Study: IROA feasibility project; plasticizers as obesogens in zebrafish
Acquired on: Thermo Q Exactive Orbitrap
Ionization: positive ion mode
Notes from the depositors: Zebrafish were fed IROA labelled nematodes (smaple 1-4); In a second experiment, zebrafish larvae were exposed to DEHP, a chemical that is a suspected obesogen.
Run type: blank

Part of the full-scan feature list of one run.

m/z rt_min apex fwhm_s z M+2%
104.523 3.47 7.8e4 1 - -
102.535 3.47 5.8e4 2 - -
93.015 3.47 5.6e4 1 - -
81.014 3.47 5.1e4 24 - -
102.021 3.47 4.5e4 1 - -
90.548 3.47 3.5e4 48 - -
70.514 3.47 2.3e4 10 - -
113.529 3.47 1.8e4 1 - -
97.028 3.47 1.3e5 103 - -
125.965 3.47 1.9e4 5 - -
79.516 3.47 1.7e4 4 - -
82.022 3.58 1.6e4 2 - -
102.535 3.63 2.8e4 3 - -
211.940 3.65 1.7e4 198 - -
174.984 3.65 1.8e4 124 - -
103.061 3.67 1.9e4 13 - -
88.076 3.67 1.4e5 56 - -
102.535 3.70 3.0e4 1 - -
125.965 3.72 1.9e4 7 - -
102.535 3.73 2.3e4 5 - -
85.028 3.75 3.0e4 20 - -
82.022 3.76 1.8e4 12 - -
142.958 3.78 1.8e4 3 - -
102.535 3.80 2.3e4 1 - -
125.965 3.80 2.0e4 7 - -
187.986 3.80 9.4e4 339 - -
99.526 3.81 2.5e4 7 - -
117.055 3.83 1.8e4 144 - -
117.029 3.85 1.7e4 125 - -
117.091 3.85 1.9e4 134 - -
82.022 3.90 2.3e4 5 - -
103.061 3.90 1.9e4 7 - -
97.526 3.91 1.9e4 21 - -
82.022 3.92 1.6e4 3 - -
79.520 3.93 7.5e4 35 - -
125.965 3.93 1.8e4 3 - -
102.535 3.94 3.3e4 2 - -
125.032 3.95 3.2e4 298 - -
102.535 3.98 3.0e4 7 - -
81.014 3.98 4.2e4 34 - -
